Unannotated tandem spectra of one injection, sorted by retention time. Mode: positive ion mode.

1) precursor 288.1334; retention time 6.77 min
[102.0452 (92)  103.0562 (120)  104.0778 (77)  110.0882 (105)  115.0511 (88)  116.0740 (96)  117.0633 (79)  119.0421 (96)  120.0800 (75)  122.0598 (160)  129.0367 (101)  130.0638 (999)  131.0705 (99)  132.0532 (96)  133.0479 (31)  144.0929 (88)  146.0693 (105)  147.0627 (114)  152.0146 (53)  154.0572 (105)  159.0858 (99)  226.1236 (53)  255.0760 (72)  256.0870 (85)  261.0656 (66)  262.1334 (68)  268.0935 (94)  269.1018 (156)  270.0835 (129)  270.2124 (79)  271.0971 (59)  271.3155 (42)  272.1480 (116)  273.0957 (57)  285.9126 (50)  286.1322 (311)]

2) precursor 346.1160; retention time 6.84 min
[120.0443 (27)  130.0587 (85)  131.0625 (25)  143.0731 (236)  144.0789 (31)  273.1068 (26)  275.1158 (72)  303.1122 (999)  304.1154 (211)  305.1317 (24)  330.0865 (23)  346.1188 (329)]

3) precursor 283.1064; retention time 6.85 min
[93.0505 (204)  94.0202 (135)  98.0810 (141)  105.0544 (105)  106.0645 (108)  107.0843 (116)  108.0738 (144)  111.0848 (132)  117.0494 (193)  118.0577 (127)  121.0683 (110)  123.0830 (86)  125.0875 (124)  128.0417 (229)  129.0644 (149)  130.0534 (132)  133.0667 (141)  135.0243 (146)  140.0812 (144)  144.0860 (86)  153.0632 (77)  169.1299 (102)  182.0842 (105)  195.0893 (132)  236.1232 (63)  249.1074 (121)  255.1140 (149)  264.0692 (199)  264.1555 (141)  265.1106 (88)  267.1125 (723)  268.0594 (105)  270.8871 (61)  281.0472 (58)  281.1296 (257)  283.1105 (999)]

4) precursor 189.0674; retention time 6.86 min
[89.0338 (831)  90.0371 (189)  91.0518 (69)  93.0454 (25)  100.0187 (43)  102.0390 (36)  103.0566 (41)  104.0510 (63)  105.0629 (79)  115.0466 (43)  115.9735 (40)  116.0469 (999)  117.0505 (171)  120.0623 (47)  128.0529 (102)  129.0419 (111)  130.0437 (48)  132.0737 (81)  134.0631 (73)  135.0580 (22)  143.0830 (37)  144.0483 (107)  145.0745 (43)  147.0505 (91)  157.0757 (34)  157.8001 (33)  160.0894 (37)  164.0534 (29)  172.0331 (66)  173.0359 (33)]

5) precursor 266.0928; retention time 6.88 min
[93.0408 (122)  95.0202 (41)  103.0521 (50)  105.0432 (71)  106.0495 (21)  115.0542 (174)  116.0513 (73)  117.0551 (70)  118.0613 (23)  127.0532 (25)  128.0555 (52)  129.0558 (54)  130.0641 (235)  131.0680 (35)  139.0551 (109)  140.0505 (79)  141.0682 (56)  142.0623 (40)  143.0698 (48)  144.0454 (37)  145.0570 (21)  153.0607 (20)  154.0655 (167)  155.0654 (79)  156.0761 (32)  166.0664 (71)  167.0730 (136)  168.0779 (93)  169.0774 (33)  179.0624 (24)  181.0761 (22)  192.0675 (24)  195.0938 (21)  220.0884 (27)  248.0819 (23)  266.0924 (999)]

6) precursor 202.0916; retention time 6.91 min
[89.0302 (28)  90.0418 (23)  102.0485 (67)  103.0505 (87)  104.0532 (50)  107.0557 (23)  115.0540 (999)  116.0559 (156)  117.0547 (292)  118.0630 (126)  129.0542 (26)  130.0636 (639)  131.0629 (51)  132.0792 (75)  142.0640 (190)  143.0704 (360)  144.0791 (33)  160.0773 (98)]

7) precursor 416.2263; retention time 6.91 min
[94.0581 (26)  99.0411 (192)  100.0361 (15)  101.0377 (20)  102.0877 (81)  103.0519 (14)  105.0614 (18)  111.0525 (14)  115.0351 (106)  121.0381 (12)  123.1173 (118)  126.0475 (16)  128.1001 (12)  130.0610 (19)  137.0069 (13)  142.0677 (14)  216.1257 (23)  265.1225 (14)  266.0900 (14)  271.1493 (12)  283.1387 (22)  284.0967 (19)  286.1535 (27)  296.0865 (14)  298.1096 (14)  312.8916 (13)  313.2248 (17)  322.1755 (14)  324.3463 (14)  329.1937 (13)  376.1970 (13)  398.1664 (19)  399.1855 (14)  414.1583 (23)  414.4207 (12)  416.2252 (999)]

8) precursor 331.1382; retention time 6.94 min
[107.0510 (12)  113.0721 (12)  115.0504 (25)  116.1039 (50)  118.0644 (11)  119.0840 (11)  120.0519 (10)  123.1279 (12)  128.0445 (25)  130.0673 (101)  131.0691 (13)  132.0725 (16)  154.0720 (14)  155.0671 (12)  156.0552 (11)  158.0590 (18)  240.0811 (11)  252.1084 (13)  253.1154 (12)  254.0984 (21)  261.0883 (12)  270.1259 (22)  271.1059 (14)  272.0931 (18)  273.0912 (14)  287.0915 (12)  288.1424 (23)  289.1476 (11)  298.1260 (24)  299.0971 (16)  312.1770 (15)  313.1065 (21)  314.1494 (12)  316.1249 (12)  329.1291 (50)  331.1400 (999)]

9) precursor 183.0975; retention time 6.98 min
[89.0336 (38)  113.0373 (23)  114.0434 (55)  115.0538 (999)  116.0547 (157)  117.0549 (24)  128.0577 (39)  140.0490 (83)  141.0556 (70)  142.0614 (33)  154.0654 (41)  155.0644 (23)  168.0675 (26)  183.0947 (285)]

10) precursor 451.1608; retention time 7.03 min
[136.0600 (22)  143.0767 (103)  144.0693 (26)  282.1202 (23)  294.1113 (999)  295.1186 (266)  296.1247 (33)]

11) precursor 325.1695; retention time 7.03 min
[91.0432 (16)  93.0429 (23)  95.0660 (18)  97.0266 (22)  105.0602 (36)  108.0409 (30)  109.0756 (33)  120.0393 (20)  122.0733 (16)  123.0485 (24)  130.0750 (51)  132.0736 (32)  144.0556 (18)  164.0867 (36)  176.1183 (188)  177.1289 (50)  245.0980 (20)  249.1238 (32)  261.1024 (24)  262.1403 (35)  263.0963 (27)  264.1693 (16)  267.0681 (34)  273.1105 (40)  280.1634 (28)  281.0260 (22)  289.1634 (26)  292.1234 (33)  295.1369 (16)  303.0385 (18)  307.1421 (48)  308.0870 (30)  311.1768 (24)  313.1030 (21)  323.1502 (20)  325.1655 (999)]

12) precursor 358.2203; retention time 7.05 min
[94.9855 (140)  96.0396 (419)  119.0748 (612)  120.0682 (183)  121.0476 (516)  123.1109 (827)  129.0490 (644)  130.0594 (805)  135.0499 (548)  137.0733 (365)  141.1010 (311)  143.0792 (483)  148.0998 (483)  196.0027 (193)  226.1843 (429)  253.0355 (344)  261.0960 (322)  261.8967 (193)  275.1172 (558)  277.1142 (193)  283.1659 (462)  295.1095 (333)  296.1392 (279)  297.1605 (322)  306.7975 (140)  315.1937 (311)  317.1304 (451)  321.1202 (387)  333.9513 (129)  338.1053 (333)  339.1198 (956)  340.0405 (161)  340.1488 (279)  356.1574 (773)  356.2706 (999)]

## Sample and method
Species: Bacteria (unidentified marine isolate)
Acquired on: micrOTOF-Q II
Sample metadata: medium: A1 liquid medium; extract: ethyl acetate; material: bacterial culture extract; insecticidal activity class: C; method: C18 reverse phase, ESI positive, micrOTOF-Q II
Project: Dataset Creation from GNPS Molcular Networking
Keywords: Marine, Bacteria
